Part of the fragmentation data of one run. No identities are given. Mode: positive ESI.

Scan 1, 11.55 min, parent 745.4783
148.9971 : 59.6
170.9794 : 8.3
195.0090 : 6.2
301.2159 : 10.9
465.2383 : 17.8
467.2585 : 9.8
489.2372 : 7.1
575.5020 : 9.1
597.4951 : 7.5
599.4989 : 13.4
601.5176 : 33.0
602.5197 : 8.1
619.4671 : 16.2
620.4739 : 12.1
621.4808 : 16.1
623.4989 : 19.4
743.4599 : 44.2
745.4749 : 100.0

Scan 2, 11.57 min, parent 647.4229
337.1049 : 100.0
338.1069 : 9.3
389.2563 : 5.9
409.2599 : 5.3
423.2628 : 8.6
475.2932 : 7.4
533.3311 : 5.4
632.4188 : 9.9
647.4235 : 73.4

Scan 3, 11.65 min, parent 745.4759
148.9982 : 43.6
170.9774 : 7.8
301.2130 : 8.4
443.2578 : 5.4
465.2408 : 5.0
467.2505 : 13.5
489.2376 : 5.6
575.5060 : 4.8
599.5061 : 7.6
600.5068 : 4.5
601.5186 : 18.1
602.5250 : 6.6
619.4783 : 6.5
621.4852 : 8.6
623.4985 : 15.7
624.5004 : 6.8
743.4563 : 21.5
745.4758 : 100.0

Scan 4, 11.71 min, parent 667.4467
389.2492 : 3.4
394.2443 : 5.2
409.2674 : 3.5
447.2935 : 2.8
452.2820 : 3.7
467.3061 : 2.8
475.2946 : 8.0
480.2960 : 3.1
481.3059 : 3.1
505.3396 : 3.9
591.3748 : 2.5
649.4128 : 3.8
651.4240 : 2.8
651.7753 : 3.6
652.0903 : 2.7
665.5566 : 2.7
667.4460 : 100.0

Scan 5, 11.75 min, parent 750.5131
95.0854 : 7.8
148.9973 : 100.0
167.0077 : 12.8
465.2425 : 13.6
466.2440 : 6.2
467.2529 : 8.6
576.5125 : 6.3
601.5203 : 30.3
602.5199 : 9.8
621.4819 : 18.1
622.4926 : 12.8
623.5005 : 63.6
624.4967 : 15.0
625.5189 : 10.4
746.4756 : 9.8
747.4827 : 50.7
748.4913 : 22.9
750.5126 : 43.1

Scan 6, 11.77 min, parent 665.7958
117.0921 : 70.8
351.2216 : 54.6
380.2491 : 69.6
389.2593 : 61.5
417.2483 : 64.6
438.2880 : 49.7
447.3036 : 52.8
452.3049 : 82.0
467.3122 : 100.0
475.2869 : 59.6
495.2623 : 49.1
510.3294 : 50.3
621.4168 : 69.6
649.4072 : 73.3
651.4354 : 68.3
651.7656 : 64.0
652.1087 : 52.2

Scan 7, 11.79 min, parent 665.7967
136.0616 : 66.5
175.1352 : 46.8
394.2464 : 57.8
447.2885 : 55.5
475.2885 : 50.3
495.2633 : 58.4
496.8213 : 48.6
505.3327 : 85.5
510.3279 : 49.1
525.3470 : 48.0
563.3881 : 51.5
591.3655 : 56.1
651.4283 : 83.3
651.7657 : 100.0
652.0980 : 69.9

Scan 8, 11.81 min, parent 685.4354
683.3943 : 1.2
685.4356 : 100.0

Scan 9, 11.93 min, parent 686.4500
200.1224 : 4.3
417.2460 : 4.4
475.2921 : 4.8
510.3305 : 4.1
533.3306 : 4.2
670.7859 : 6.7
671.1219 : 5.5
671.4559 : 4.6
686.4499 : 100.0

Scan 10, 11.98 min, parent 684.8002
175.1332 : 94.6
394.2405 : 66.5
452.2802 : 49.1
475.2864 : 91.6
510.3079 : 49.1
510.3426 : 59.9
533.3214 : 49.1
591.3768 : 60.5
592.3724 : 57.5
670.7773 : 100.0
671.1175 : 55.1
671.4598 : 67.7

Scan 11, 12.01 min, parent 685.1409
394.2368 : 75.2
417.2468 : 80.6
423.2635 : 69.7
447.2982 : 55.8
467.3012 : 55.8
475.2959 : 56.4
505.3383 : 58.2
525.3694 : 52.7
533.3198 : 57.6
588.3774 : 53.4
591.3634 : 57.6
597.3886 : 58.2
621.4196 : 83.0
649.4059 : 90.3
670.7841 : 72.2
671.1171 : 100.0
683.4000 : 47.3

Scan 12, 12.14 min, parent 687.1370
409.2693 : 4.4
496.3304 : 3.2
685.3832 : 3.8
685.4390 : 25.2
687.1344 : 100.0

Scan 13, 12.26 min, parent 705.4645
87.0449 : 5.5
365.1355 : 29.6
366.1375 : 7.4
394.2462 : 5.0
417.2506 : 4.3
452.7838 : 6.3
475.2889 : 7.1
481.2973 : 4.3
533.3303 : 5.3
568.3737 : 4.4
575.4996 : 5.2
576.5050 : 19.3
577.5114 : 8.4
591.3785 : 5.9
649.4110 : 5.1
690.1279 : 5.1
690.4631 : 7.4
705.4645 : 100.0

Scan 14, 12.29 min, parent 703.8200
123.1193 : 12.2
155.0114 : 10.1
365.1417 : 10.6
423.2634 : 12.6
510.3262 : 6.9
575.5040 : 100.0
576.5104 : 59.2
577.5061 : 12.5
690.1283 : 11.2
690.7979 : 7.8
701.4633 : 7.9

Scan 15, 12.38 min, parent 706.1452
133.0840 : 3.9
337.1032 : 3.9
351.2235 : 5.2
365.1361 : 16.8
438.2834 : 4.3
576.5109 : 11.7
690.1352 : 3.8
706.1475 : 100.0

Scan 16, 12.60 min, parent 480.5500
480.4398 : 2.9
480.5512 : 100.0

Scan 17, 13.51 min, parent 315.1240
84.9621 : 3.8
105.0344 : 31.7
149.0593 : 100.0
150.0633 : 11.2
151.0620 : 3.6
156.8897 : 4.3
174.9022 : 10.0
192.9059 : 9.9
266.9123 : 9.4

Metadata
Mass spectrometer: maXis
Study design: Untargeted metabolomics survey of many fruits, vegetables and herbs as part of the Global FoodOmics project. Each food item is extracted with ethanol and profiled by LC-MS/MS, with solvent blanks between samples.
Run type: blank
Method: solvent blank
Study: GFOP - Food - Plate2 fruit vegetable
Tags: Global FoodOmics, GFOP, Food, fruit, vegetable, microbiome
